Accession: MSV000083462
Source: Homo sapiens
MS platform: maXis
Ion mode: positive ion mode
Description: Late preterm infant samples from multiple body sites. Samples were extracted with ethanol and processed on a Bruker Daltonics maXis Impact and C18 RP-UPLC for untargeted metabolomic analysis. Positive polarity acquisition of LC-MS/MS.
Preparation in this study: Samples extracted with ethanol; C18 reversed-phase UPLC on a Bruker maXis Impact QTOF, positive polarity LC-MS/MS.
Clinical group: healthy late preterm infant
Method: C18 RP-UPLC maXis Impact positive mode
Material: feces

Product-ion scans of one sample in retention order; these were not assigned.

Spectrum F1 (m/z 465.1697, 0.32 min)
ms2 = [
    (245.082, 11),
    (244.079, 100),
    (226.068, 9),
    (204.086, 11),
    (186.077, 7),
    (168.065, 4),
    (138.054, 9),
    (126.054, 4)
]

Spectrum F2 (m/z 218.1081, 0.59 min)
ms2 = [
    (218.109, 100),
    (215.022, 86),
    (197.012, 56),
    (179.002, 20),
    (160.991, 12),
    (142.123, 21),
    (105.033, 62),
    (95.050, 15)
]

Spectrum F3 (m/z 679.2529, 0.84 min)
ms2 = [
    (366.141, 23),
    (365.138, 100),
    (338.110, 10),
    (337.105, 61)
]

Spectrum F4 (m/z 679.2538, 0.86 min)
ms2 = [
    (367.145, 5),
    (366.139, 24),
    (365.137, 100),
    (338.107, 11),
    (337.105, 53)
]

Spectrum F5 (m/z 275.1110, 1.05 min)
ms2 = [
    (275.111, 100),
    (259.114, 26),
    (217.105, 26),
    (216.059, 4),
    (215.026, 5),
    (206.064, 5),
    (181.040, 5)
]

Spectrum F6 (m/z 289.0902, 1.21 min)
ms2 = [
    (289.090, 100),
    (231.084, 23),
    (215.025, 11),
    (179.003, 5),
    (126.055, 6),
    (105.033, 14)
]

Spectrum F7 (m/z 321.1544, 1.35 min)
ms2 = [
    (321.153, 31),
    (304.144, 13),
    (303.143, 100),
    (187.054, 7),
    (160.040, 4),
    (149.062, 5),
    (114.042, 5)
]

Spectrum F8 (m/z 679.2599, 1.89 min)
ms2 = [
    (366.142, 26),
    (365.140, 100),
    (338.109, 12),
    (337.108, 51)
]

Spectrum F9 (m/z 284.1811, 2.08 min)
ms2 = [
    (235.052, 9),
    (233.071, 6),
    (217.040, 13),
    (215.024, 9),
    (197.014, 7),
    (187.113, 6),
    (179.002, 6),
    (177.113, 13),
    (133.086, 15),
    (105.035, 6),
    (89.061, 100)
]

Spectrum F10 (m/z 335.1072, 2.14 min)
ms2 = [
    (335.107, 7),
    (333.120, 100),
    (287.117, 3),
    (276.118, 4),
    (275.112, 40),
    (265.097, 3),
    (251.082, 6),
    (233.074, 4),
    (225.064, 6),
    (221.072, 10),
    (215.023, 8),
    (207.055, 8),
    (203.058, 5),
    (197.011, 4),
    (195.053, 4),
    (179.002, 5),
    (161.066, 5),
    (150.064, 31),
    (149.061, 65),
    (133.016, 4),
    (106.037, 9),
    (105.035, 31)
]

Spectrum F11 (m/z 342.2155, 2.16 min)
ms2 = [
    (235.051, 7),
    (221.071, 9),
    (217.041, 8),
    (211.146, 4),
    (203.060, 4),
    (199.028, 5),
    (185.081, 3),
    (185.052, 3),
    (177.114, 4),
    (164.078, 10),
    (163.077, 100),
    (133.088, 4),
    (106.037, 9),
    (105.035, 96),
    (103.041, 6),
    (87.044, 3)
]

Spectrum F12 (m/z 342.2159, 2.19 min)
ms2 = [
    (221.070, 5),
    (217.040, 4),
    (203.061, 5),
    (185.084, 4),
    (164.080, 13),
    (163.077, 79),
    (133.086, 5),
    (106.039, 9),
    (105.035, 100)
]

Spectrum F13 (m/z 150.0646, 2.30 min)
ms2 = [
    (122.021, 3),
    (106.036, 10),
    (105.035, 100),
    (96.055, 5),
    (95.050, 39),
    (77.041, 26),
    (77.023, 3)
]

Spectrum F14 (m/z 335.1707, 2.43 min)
ms2 = [
    (335.171, 26),
    (333.121, 8),
    (305.149, 4),
    (304.150, 12),
    (303.145, 100),
    (275.112, 6),
    (273.129, 4),
    (215.025, 9),
    (197.012, 5),
    (179.004, 3),
    (167.072, 6),
    (151.066, 6),
    (150.065, 49),
    (149.062, 81),
    (137.060, 4),
    (106.038, 8),
    (105.034, 30)
]

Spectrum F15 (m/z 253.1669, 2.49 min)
ms2 = [
    (251.128, 23),
    (238.167, 5),
    (237.163, 47),
    (220.155, 11),
    (219.153, 100),
    (215.025, 4),
    (209.166, 4),
    (192.157, 4),
    (191.156, 45),
    (176.131, 4),
    (135.093, 3),
    (126.080, 4),
    (121.077, 9),
    (108.070, 21),
    (107.059, 8),
    (105.034, 4),
    (103.078, 7),
    (89.059, 6)
]

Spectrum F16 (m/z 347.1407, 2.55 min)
ms2 = [
    (275.105, 7),
    (225.092, 10),
    (211.077, 30),
    (192.050, 15),
    (186.086, 9),
    (185.083, 100),
    (183.086, 5),
    (174.057, 16),
    (170.056, 9),
    (165.069, 10),
    (164.082, 11),
    (164.053, 15),
    (162.039, 5),
    (160.046, 24),
    (155.065, 6),
    (155.038, 5),
    (154.064, 27),
    (153.056, 46),
    (146.061, 10),
    (125.062, 11),
    (119.051, 7),
    (118.066, 22),
    (114.039, 12),
    (114.002, 18),
    (107.070, 5),
    (106.066, 73),
    (105.034, 10),
    (91.057, 7)
]

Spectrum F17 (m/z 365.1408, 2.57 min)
ms2 = [
    (365.142, 26),
    (363.166, 100),
    (348.178, 6),
    (347.171, 55),
    (319.140, 7),
    (261.135, 4),
    (231.087, 5)
]

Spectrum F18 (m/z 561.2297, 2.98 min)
ms2 = [
    (405.149, 6),
    (389.143, 3),
    (388.141, 18),
    (387.138, 100),
    (250.072, 6),
    (249.068, 67),
    (232.061, 3),
    (231.057, 35),
    (213.046, 9)
]

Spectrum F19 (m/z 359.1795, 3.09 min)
ms2 = [
    (332.162, 4),
    (263.114, 3),
    (253.095, 5),
    (249.119, 5),
    (236.090, 11),
    (235.088, 100),
    (233.073, 51),
    (219.059, 3),
    (218.082, 4),
    (217.079, 62),
    (217.048, 5),
    (215.063, 32),
    (200.069, 6),
    (199.068, 27),
    (197.052, 4),
    (189.094, 8),
    (181.056, 7),
    (164.080, 12),
    (163.078, 47),
    (161.096, 5),
    (161.061, 8),
    (159.122, 4),
    (137.061, 8),
    (125.093, 4),
    (106.039, 4),
    (105.035, 44),
    (95.052, 4),
    (91.052, 4)
]

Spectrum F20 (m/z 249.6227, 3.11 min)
ms2 = [
    (233.073, 42),
    (227.107, 32),
    (225.069, 27),
    (207.057, 93),
    (205.091, 41),
    (204.082, 58),
    (203.074, 32),
    (189.051, 33),
    (187.079, 32),
    (183.080, 37),
    (181.041, 79),
    (174.075, 23),
    (171.080, 26),
    (170.075, 45),
    (163.030, 100),
    (161.066, 76),
    (159.083, 87),
    (157.066, 36),
    (145.021, 30),
    (144.059, 54),
    (142.080, 30),
    (141.072, 49),
    (131.087, 31),
    (129.071, 64),
    (128.064, 37),
    (119.004, 32),
    (116.065, 28),
    (100.993, 25)
]

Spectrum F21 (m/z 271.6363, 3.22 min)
ms2 = [
    (259.088, 5),
    (252.086, 6),
    (251.084, 78),
    (249.121, 46),
    (234.079, 6),
    (233.073, 52),
    (227.109, 21),
    (225.067, 18),
    (218.104, 7),
    (208.061, 8),
    (207.057, 100),
    (205.094, 16),
    (196.091, 15),
    (189.047, 28),
    (183.081, 27),
    (181.041, 48),
    (174.076, 10),
    (164.035, 6),
    (163.031, 61),
    (161.067, 47),
    (152.060, 6),
    (148.059, 10),
    (145.020, 24),
    (139.054, 23),
    (137.014, 8),
    (126.046, 9),
    (119.003, 17),
    (100.993, 14)
]

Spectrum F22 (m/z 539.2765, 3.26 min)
ms2 = [
    (539.277, 100),
    (483.277, 1),
    (482.276, 2),
    (481.270, 12)
]

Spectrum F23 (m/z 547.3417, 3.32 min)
ms2 = [
    (458.244, 3),
    (412.292, 3),
    (338.112, 4),
    (337.256, 4),
    (337.111, 9),
    (333.226, 5),
    (221.143, 5),
    (178.117, 4),
    (177.115, 34),
    (175.100, 4),
    (134.092, 8),
    (133.088, 100),
    (131.073, 4),
    (107.073, 4),
    (90.064, 5),
    (89.062, 89),
    (87.046, 7)
]

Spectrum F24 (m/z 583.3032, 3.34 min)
ms2 = [
    (583.303, 100),
    (526.299, 2),
    (525.297, 7),
    (337.109, 2),
    (268.164, 2),
    (267.161, 14)
]

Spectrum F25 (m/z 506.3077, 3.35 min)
ms2 = [
    (493.251, 3),
    (267.161, 33),
    (235.104, 5),
    (219.104, 7),
    (204.091, 3),
    (192.079, 4),
    (191.076, 19),
    (189.097, 11),
    (181.052, 7),
    (165.060, 7),
    (149.049, 5),
    (148.052, 16),
    (147.050, 100),
    (146.069, 4),
    (145.070, 40),
    (121.033, 11),
    (119.016, 4),
    (117.092, 3),
    (103.023, 4),
    (95.018, 13),
    (89.062, 4),
    (77.008, 15)
]

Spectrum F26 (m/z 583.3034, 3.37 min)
ms2 = [
    (583.303, 89),
    (581.328, 11),
    (525.292, 6),
    (523.285, 4),
    (338.114, 3),
    (337.112, 12),
    (268.163, 13),
    (267.160, 100)
]

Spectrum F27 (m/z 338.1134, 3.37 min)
ms2 = [
    (338.113, 100),
    (321.173, 11),
    (320.191, 27),
    (319.057, 11),
    (302.185, 12),
    (297.128, 11),
    (278.141, 11),
    (265.148, 10),
    (262.108, 14),
    (261.104, 14),
    (243.096, 14),
    (231.091, 10),
    (217.079, 12),
    (181.052, 22),
    (169.041, 10),
    (153.057, 14),
    (135.083, 10),
    (121.030, 20),
    (109.067, 12),
    (93.071, 23)
]

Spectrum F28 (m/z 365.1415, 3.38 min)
ms2 = [
    (363.145, 39),
    (351.219, 37),
    (349.206, 48),
    (331.143, 32),
    (288.137, 33),
    (285.068, 32),
    (277.070, 48),
    (245.095, 59),
    (243.102, 36),
    (243.070, 27),
    (201.013, 38),
    (189.069, 46),
    (181.054, 28),
    (170.064, 30),
    (169.038, 80),
    (167.072, 100),
    (161.102, 27),
    (153.058, 30),
    (139.042, 64),
    (137.099, 29),
    (137.063, 38),
    (134.062, 28),
    (128.053, 42),
    (123.047, 37),
    (121.031, 98),
    (107.084, 35),
    (105.036, 52),
    (97.067, 34)
]

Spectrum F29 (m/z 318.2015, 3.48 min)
ms2 = [
    (289.091, 5),
    (247.089, 11),
    (240.087, 5),
    (229.075, 6),
    (191.112, 5),
    (190.042, 5),
    (167.074, 15),
    (167.035, 15),
    (161.098, 6),
    (157.104, 4),
    (151.069, 12),
    (150.066, 88),
    (149.062, 100),
    (145.105, 5),
    (144.087, 4),
    (137.101, 5),
    (133.087, 14),
    (125.064, 5),
    (121.105, 5),
    (109.065, 6),
    (107.051, 6),
    (106.039, 24),
    (105.035, 44),
    (99.047, 18),
    (95.050, 6),
    (89.062, 26),
    (80.056, 5),
    (73.032, 8)
]

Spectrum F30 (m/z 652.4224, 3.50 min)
ms2 = [
    (635.399, 3),
    (339.118, 3),
    (338.114, 21),
    (337.110, 100),
    (177.115, 9),
    (133.088, 25),
    (103.041, 5),
    (89.062, 19)
]
